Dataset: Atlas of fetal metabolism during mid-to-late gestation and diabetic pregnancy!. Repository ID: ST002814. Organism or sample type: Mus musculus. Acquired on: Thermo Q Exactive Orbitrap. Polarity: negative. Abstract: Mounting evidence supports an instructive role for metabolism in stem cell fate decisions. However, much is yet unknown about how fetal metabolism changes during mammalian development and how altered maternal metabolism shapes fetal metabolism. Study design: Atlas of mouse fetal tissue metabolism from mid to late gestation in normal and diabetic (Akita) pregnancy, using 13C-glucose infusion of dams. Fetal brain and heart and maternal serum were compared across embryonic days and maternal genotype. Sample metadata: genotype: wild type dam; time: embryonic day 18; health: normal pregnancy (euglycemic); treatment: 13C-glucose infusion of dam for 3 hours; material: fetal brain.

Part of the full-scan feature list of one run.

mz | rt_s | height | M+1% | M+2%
232.024 | 288 | 2.4e4 | - | -
284.081 | 288 | 2.3e4 | - | -
266.061 | 288 | 1.8e4 | - | -
234.097 | 288 | 1.8e4 | - | -
322.058 | 288 | 1.2e4 | - | -
175.059 | 288 | 1.1e4 | - | -
127.038 | 288 | 1.0e4 | - | -
116.033 | 292 | 2.0e5 | - | -
150.038 | 292 | 1.6e5 | - | -
126.018 | 292 | 1.4e5 | - | -
322.007 | 292 | 7.0e4 | - | -
188.034 | 292 | 6.5e4 | - | -
337.085 | 292 | 4.3e4 | - | -
104.034 | 292 | 4.0e4 | - | -
168.026 | 292 | 3.7e4 | - | -
100.039 | 292 | 3.6e4 | - | -
319.075 | 292 | 3.5e4 | - | -
283.132 | 292 | 3.2e4 | - | -
182.011 | 292 | 3.0e4 | - | -
296.072 | 292 | 2.8e4 | - | -
146.039 | 292 | 2.8e4 | - | -
139.013 | 292 | 2.5e4 | - | -
317.077 | 292 | 2.3e4 | - | -
359.129 | 292 | 2.3e4 | - | -
145.060 | 292 | 2.2e4 | - | -
117.073 | 292 | 2.0e4 | - | -
166.031 | 292 | 1.4e4 | - | -
185.117 | 292 | 1.2e4 | - | -
132.866 | 292 | 1.1e4 | - | -
74.023 | 295 | 1.1e5 | - | -
192.031 | 295 | 8.8e4 | - | -
210.042 | 295 | 7.4e4 | - | -
216.097 | 295 | 3.1e4 | - | -
148.022 | 295 | 2.8e4 | - | -
148.036 | 295 | 2.7e4 | - | -
293.097 | 295 | 2.7e4 | - | -
320.060 | 295 | 2.7e4 | - | -
266.088 | 295 | 2.5e4 | - | -
384.151 | 295 | 2.5e4 | - | -
478.158 | 295 | 2.4e4 | - | -
182.980 | 295 | 2.3e4 | - | -
357.131 | 295 | 2.2e4 | - | -
325.112 | 295 | 2.2e4 | - | -
289.054 | 295 | 2.2e4 | - | -
147.041 | 295 | 1.7e4 | - | -
82.028 | 295 | 1.5e4 | - | -
134.080 | 295 | 1.3e4 | - | -
228.203 | 295 | 1.2e4 | - | -
203.066 | 298 | 1.6e5 | 11 | -
140.984 | 298 | 4.6e4 | - | -
320.009 | 298 | 4.4e4 | - | -
126.903 | 298 | 3.7e4 | - | -
369.059 | 298 | 3.3e4 | - | -
404.165 | 298 | 3.3e4 | - | -
209.022 | 298 | 3.0e4 | - | -
406.196 | 298 | 2.4e4 | - | -
134.026 | 298 | 2.3e4 | - | -
287.123 | 298 | 1.8e4 | - | -
268.069 | 298 | 1.5e4 | - | -
219.097 | 298 | 1.5e4 | - | -
288.057 | 298 | 1.4e4 | - | -
138.986 | 298 | 1.4e4 | - | -
414.168 | 301 | 1.5e5 | 22 | -
320.160 | 301 | 9.6e4 | 17 | -
265.056 | 301 | 4.2e4 | - | -
176.000 | 301 | 3.7e4 | - | -
125.005 | 301 | 3.4e4 | - | -
241.037 | 301 | 2.9e4 | - | -
436.150 | 301 | 2.7e4 | - | -
125.989 | 301 | 2.6e4 | - | -
392.124 | 301 | 2.5e4 | - | -
174.015 | 301 | 1.8e4 | - | -
203.089 | 301 | 1.7e4 | - | -
185.055 | 301 | 1.6e4 | - | -
374.113 | 301 | 1.4e4 | - | -
298.955 | 304 | 7.1e4 | - | -
336.077 | 304 | 7.1e4 | - | -
315.037 | 304 | 4.9e4 | - | -
299.006 | 304 | 4.3e4 | - | -
180.032 | 304 | 3.5e4 | - | -
407.170 | 304 | 2.6e4 | - | -
116.049 | 304 | 2.6e4 | - | -
351.062 | 304 | 2.6e4 | - | -
359.074 | 304 | 2.1e4 | - | -
204.078 | 304 | 1.7e4 | - | -
141.065 | 304 | 1.5e4 | - | -
137.023 | 304 | 1.4e4 | - | -
316.032 | 304 | 1.4e4 | - | -
253.216 | 304 | 1.4e4 | - | -
329.122 | 304 | 1.4e4 | - | -
158.044 | 304 | 1.3e4 | - | -
142.064 | 304 | 1.3e4 | - | -
230.102 | 308 | 1.7e5 | 14 | -
137.034 | 308 | 1.7e5 | - | -
389.083 | 308 | 1.2e5 | - | -
315.001 | 308 | 1.0e5 | - | -
264.086 | 308 | 8.6e4 | 22 | -
122.974 | 308 | 8.3e4 | - | -
155.044 | 308 | 7.8e4 | - | -
347.016 | 308 | 4.8e4 | - | -
199.070 | 308 | 3.2e4 | - | -
182.973 | 308 | 2.9e4 | - | -
124.974 | 308 | 2.7e4 | - | -
146.971 | 308 | 2.7e4 | - | -
346.089 | 308 | 2.5e4 | - | -
186.964 | 308 | 1.7e4 | - | -
203.048 | 308 | 1.7e4 | - | -
367.116 | 308 | 1.4e4 | - | -
200.001 | 308 | 1.3e4 | - | -
206.076 | 308 | 1.3e4 | - | -
122.023 | 308 | 1.3e4 | - | -
155.069 | 308 | 1.1e4 | - | -
373.001 | 311 | 1.5e5 | 12 | -
425.107 | 311 | 8.0e4 | - | -
303.010 | 311 | 7.7e4 | - | -
199.046 | 311 | 7.7e4 | - | -
338.071 | 311 | 7.1e4 | - | -
225.054 | 311 | 6.9e4 | - | -
154.049 | 311 | 5.7e4 | - | -
199.004 | 311 | 5.2e4 | - | -
325.034 | 311 | 5.2e4 | - | -
259.128 | 311 | 5.0e4 | - | -
337.078 | 311 | 4.9e4 | - | -
225.032 | 311 | 4.7e4 | - | -
373.052 | 311 | 4.5e4 | - | -
199.044 | 311 | 3.9e4 | - | -
380.987 | 311 | 3.4e4 | - | -
346.079 | 311 | 3.0e4 | - | -
467.116 | 311 | 2.9e4 | - | -
199.048 | 311 | 2.9e4 | - | -
403.109 | 311 | 2.5e4 | - | -
348.095 | 311 | 2.2e4 | - | -
243.145 | 311 | 1.7e4 | - | -
136.038 | 314 | 2.1e5 | 9 | -
221.018 | 314 | 2.1e5 | - | -
317.016 | 314 | 1.5e5 | - | -
421.062 | 314 | 1.0e5 | - | -
390.078 | 314 | 7.6e4 | - | -
420.125 | 314 | 5.0e4 | - | -
422.141 | 314 | 4.2e4 | - | -
293.113 | 314 | 2.8e4 | - | -
457.153 | 314 | 2.2e4 | - | -
443.044 | 314 | 2.0e4 | - | -
610.166 | 314 | 1.9e4 | - | -
236.992 | 314 | 1.8e4 | - | -
636.194 | 314 | 1.7e4 | - | -
114.956 | 314 | 1.6e4 | - | -
326.982 | 314 | 1.5e4 | - | -
78.957 | 314 | 1.5e4 | - | -
410.123 | 317 | 2.0e5 | - | -
121.049 | 317 | 5.7e4 | - | -
381.065 | 317 | 4.6e4 | - | -
388.079 | 317 | 3.8e4 | - | -
157.024 | 317 | 3.6e4 | - | -
80.973 | 317 | 3.3e4 | - | -
261.011 | 317 | 3.0e4 | - | -
199.008 | 317 | 2.7e4 | - | -
184.951 | 317 | 2.4e4 | - | -
399.048 | 317 | 2.1e4 | - | -
411.028 | 317 | 2.1e4 | - | -
113.034 | 317 | 2.0e4 | - | -
632.149 | 317 | 2.0e4 | - | -
407.066 | 317 | 1.4e4 | - | -
129.998 | 317 | 9.7e3 | - | -
372.968 | 320 | 1.4e5 | 15 | -
190.948 | 320 | 8.8e4 | - | -
391.030 | 320 | 6.8e4 | - | -
128.978 | 320 | 5.1e4 | - | -
191.089 | 320 | 4.9e4 | - | -
413.044 | 320 | 4.6e4 | - | -
371.972 | 320 | 3.8e4 | - | -
191.030 | 320 | 3.5e4 | - | -
363.104 | 320 | 3.3e4 | - | -
405.026 | 320 | 3.0e4 | - | -
228.086 | 320 | 2.5e4 | - | -
364.983 | 320 | 2.4e4 | - | -
190.070 | 320 | 1.9e4 | - | -
442.120 | 320 | 1.7e4 | - | -
191.003 | 320 | 1.5e4 | - | -
402.105 | 323 | 6.1e4 | - | -
363.072 | 323 | 5.8e4 | - | -
265.008 | 323 | 3.8e4 | 28 | -
414.123 | 323 | 3.7e4 | - | -
261.004 | 323 | 2.7e4 | - | -
217.014 | 323 | 2.5e4 | - | -
308.097 | 323 | 1.9e4 | - | -
127.038 | 323 | 1.8e4 | - | -
275.001 | 323 | 1.7e4 | - | -
374.147 | 323 | 1.4e4 | - | -
77.013 | 323 | 1.2e4 | - | -
264.159 | 323 | 1.1e4 | - | -
171.064 | 326 | 1.4e5 | - | -
146.080 | 326 | 1.4e5 | - | -
191.009 | 326 | 1.0e5 | - | -
222.096 | 326 | 9.2e4 | - | -
191.046 | 326 | 8.8e4 | - | -
182.954 | 326 | 7.3e4 | - | -
213.000 | 326 | 6.9e4 | - | -
129.033 | 326 | 4.9e4 | - | -
159.028 | 326 | 4.1e4 | - | -
191.007 | 326 | 3.7e4 | - | -
369.059 | 326 | 3.2e4 | - | -
453.163 | 326 | 2.4e4 | - | -
110.034 | 326 | 2.4e4 | - | -
171.039 | 326 | 2.2e4 | - | -
223.027 | 326 | 1.8e4 | - | -
129.011 | 326 | 1.8e4 | - | -
236.058 | 326 | 1.6e4 | - | -
443.105 | 329 | 1.6e5 | 16 | -
343.051 | 329 | 9.5e4 | 13 | -
293.995 | 329 | 8.4e4 | - | -
351.069 | 329 | 7.4e4 | - | -
250.071 | 329 | 6.2e4 | - | -
187.096 | 329 | 6.0e4 | - | -
412.107 | 329 | 4.8e4 | - | -
125.034 | 329 | 4.1e4 | - | -
191.037 | 329 | 3.7e4 | - | -
185.041 | 329 | 3.4e4 | - | -
382.060 | 329 | 3.4e4 | - | -
191.000 | 329 | 3.3e4 | - | -
433.191 | 329 | 3.1e4 | - | -
81.044 | 329 | 2.7e4 | - | -
277.023 | 329 | 2.5e4 | - | -
191.032 | 329 | 2.4e4 | - | -
305.079 | 329 | 1.8e4 | - | -
160.023 | 329 | 1.6e4 | - | -
365.082 | 329 | 1.4e4 | - | -
435.087 | 333 | 1.4e5 | 17 | -
175.071 | 333 | 5.0e4 | - | -
171.076 | 333 | 4.9e4 | - | -
191.025 | 333 | 4.9e4 | - | -
454.147 | 333 | 4.2e4 | - | -
191.054 | 333 | 3.7e4 | - | -
264.059 | 333 | 3.7e4 | - | -
129.022 | 333 | 3.0e4 | - | -
129.037 | 333 | 2.7e4 | - | -
327.043 | 333 | 2.6e4 | - | -
433.120 | 333 | 2.6e4 | - | -
279.097 | 333 | 2.3e4 | - | -
280.103 | 333 | 2.3e4 | - | -
142.996 | 333 | 2.3e4 | - | -
345.021 | 333 | 2.2e4 | - | -
239.565 | 333 | 1.9e4 | - | -
362.112 | 333 | 1.7e4 | - | -
355.096 | 333 | 1.5e4 | - | -
269.211 | 333 | 1.4e4 | - | -
326.059 | 333 | 1.3e4 | - | -
392.165 | 333 | 1.3e4 | - | -
220.935 | 333 | 1.2e4 | - | -
317.097 | 336 | 1.3e5 | 14 | -
148.061 | 336 | 6.8e4 | - | -
376.116 | 336 | 6.1e4 | - | -
129.057 | 336 | 2.6e4 | - | -
190.981 | 336 | 2.6e4 | - | -
395.093 | 336 | 2.4e4 | - | -
184.951 | 336 | 2.3e4 | - | -
421.166 | 336 | 1.3e4 | - | -
229.031 | 336 | 1.1e4 | - | -
265.043 | 339 | 6.9e4 | - | -
302.134 | 339 | 4.3e4 | - | -
192.086 | 339 | 2.7e4 | - | -
417.076 | 339 | 2.6e4 | - | -
188.937 | 339 | 2.6e4 | - | -
480.137 | 339 | 1.9e4 | - | -
338.107 | 339 | 1.6e4 | - | -
487.129 | 339 | 1.6e4 | - | -
305.035 | 339 | 1.6e4 | - | -
379.163 | 339 | 1.4e4 | - | -
129.027 | 339 | 1.4e4 | - | -
152.021 | 339 | 1.3e4 | - | -
252.045 | 339 | 1.2e4 | - | -
233.076 | 342 | 1.7e5 | 13 | -
784.146 | 342 | 9.8e4 | 31 | -
425.103 | 342 | 7.4e4 | - | -
143.044 | 342 | 7.0e4 | - | -
184.966 | 342 | 5.2e4 | - | -
182.937 | 342 | 4.7e4 | - | -
391.569 | 342 | 4.2e4 | - | -
150.040 | 342 | 3.5e4 | - | -
129.002 | 342 | 2.5e4 | - | -
455.095 | 342 | 2.5e4 | - | -
208.068 | 342 | 2.1e4 | - | -
194.989 | 342 | 2.1e4 | - | -
384.095 | 342 | 2.1e4 | - | -
290.028 | 342 | 2.0e4 | - | -
206.065 | 342 | 1.6e4 | - | -
336.118 | 342 | 1.5e4 | - | -
127.013 | 342 | 1.3e4 | - | -
105.018 | 345 | 1.5e5 | - | -
240.053 | 345 | 6.7e4 | - | -
96.976 | 345 | 6.3e4 | - | -
190.991 | 345 | 5.3e4 | - | -
371.081 | 345 | 4.4e4 | - | -
108.028 | 345 | 1.6e4 | - | -
298.912 | 345 | 1.5e4 | - | -
342.092 | 345 | 1.4e4 | - | -
302.053 | 345 | 1.3e4 | - | -
297.045 | 345 | 1.3e4 | - | -
149.044 | 349 | 2.0e5 | - | -
165.075 | 349 | 1.3e5 | - | -
172.956 | 349 | 1.2e5 | - | -
145.060 | 349 | 4.5e4 | - | -
218.029 | 349 | 4.3e4 | - | -
177.039 | 349 | 3.8e4 | - | -
205.081 | 349 | 3.7e4 | - | -
400.089 | 349 | 3.6e4 | - | -
360.103 | 349 | 3.1e4 | - | -
190.950 | 349 | 2.1e4 | - | -
423.087 | 349 | 2.1e4 | - | -
433.071 | 349 | 1.9e4 | - | -
306.056 | 349 | 1.3e4 | - | -
365.034 | 352 | 1.2e5 | - | -
254.032 | 352 | 1.2e5 | - | -
88.039 | 352 | 1.1e5 | - | -
212.022 | 352 | 8.3e4 | - | -
347.023 | 352 | 4.8e4 | - | -
222.042 | 352 | 4.4e4 | - | -
361.123 | 352 | 4.2e4 | - | -
305.061 | 352 | 3.4e4 | - | -
189.075 | 352 | 3.1e4 | - | -
138.021 | 352 | 2.8e4 | - | -
296.072 | 352 | 2.7e4 | - | -
377.154 | 352 | 2.7e4 | - | -
129.037 | 352 | 2.6e4 | - | -
341.070 | 352 | 2.2e4 | - | -
127.997 | 352 | 2.0e4 | - | -
246.108 | 352 | 1.8e4 | - | -
243.086 | 352 | 1.6e4 | - | -
342.132 | 352 | 1.6e4 | - | -
363.019 | 352 | 1.4e4 | - | -
240.142 | 352 | 1.4e4 | - | -
381.029 | 355 | 1.2e5 | 18 | -
131.044 | 355 | 1.1e5 | - | -
115.002 | 355 | 8.7e4 | - | -
187.107 | 355 | 8.4e4 | - | -
429.149 | 355 | 5.3e4 | 24 | -
117.064 | 355 | 4.1e4 | - | -
135.021 | 355 | 4.1e4 | - | -
114.050 | 355 | 4.1e4 | - | -
114.042 | 355 | 2.9e4 | - | -
114.058 | 355 | 2.9e4 | - | -
215.091 | 355 | 2.8e4 | - | -
414.149 | 355 | 2.8e4 | - | -
317.110 | 355 | 2.4e4 | - | -
196.027 | 355 | 2.3e4 | - | -
406.900 | 355 | 2.2e4 | - | -
241.093 | 355 | 2.2e4 | - | -
376.063 | 355 | 2.2e4 | - | -
390.979 | 355 | 2.1e4 | - | -
320.060 | 355 | 2.0e4 | - | -
114.038 | 355 | 2.0e4 | - | -
172.045 | 355 | 2.0e4 | - | -
379.013 | 355 | 2.0e4 | - | -
201.086 | 355 | 2.0e4 | - | -
162.039 | 355 | 1.9e4 | - | -
339.091 | 355 | 1.8e4 | - | -
364.050 | 355 | 1.7e4 | - | -
334.100 | 355 | 1.6e4 | - | -
155.106 | 355 | 1.5e4 | - | -
328.105 | 355 | 1.4e4 | - | -
94.989 | 355 | 1.3e4 | - | -
260.128 | 355 | 1.2e4 | - | -
300.038 | 358 | 2.0e5 | 8 | -
354.081 | 358 | 1.3e5 | 26 | -
354.030 | 358 | 1.2e5 | - | -
405.102 | 358 | 1.0e5 | 16 | -
594.207 | 358 | 1.0e5 | 31 | -
252.107 | 358 | 1.0e5 | - | -
242.039 | 358 | 9.3e4 | - | -
413.134 | 358 | 8.5e4 | 20 | -
399.094 | 358 | 7.3e4 | - | -
216.086 | 358 | 7.0e4 | - | -
361.138 | 358 | 6.4e4 | - | -
182.995 | 358 | 5.8e4 | - | -
229.046 | 358 | 5.5e4 | - | -
392.057 | 358 | 5.0e4 | - | -
218.021 | 358 | 4.8e4 | - | -
586.175 | 358 | 4.5e4 | - | -
371.107 | 358 | 4.4e4 | - | -
116.927 | 358 | 4.4e4 | - | -
166.016 | 358 | 4.1e4 | - | -
602.239 | 358 | 3.9e4 | - | -
217.117 | 358 | 3.6e4 | - | -
134.986 | 358 | 2.9e4 | - | -
394.073 | 358 | 2.8e4 | - | -
421.076 | 358 | 2.7e4 | - | -
164.953 | 358 | 2.2e4 | - | -
333.993 | 358 | 2.2e4 | - | -
313.002 | 358 | 1.9e4 | - | -
154.945 | 358 | 1.9e4 | - | -
175.060 | 358 | 1.9e4 | - | -
115.051 | 358 | 1.8e4 | - | -
369.109 | 358 | 1.8e4 | - | -
181.061 | 358 | 1.7e4 | - | -
379.097 | 358 | 1.7e4 | - | -
122.023 | 358 | 1.6e4 | - | -
174.075 | 358 | 1.6e4 | - | -
308.056 | 358 | 1.6e4 | - | -
336.897 | 358 | 1.5e4 | - | -
173.956 | 358 | 1.4e4 | - | -
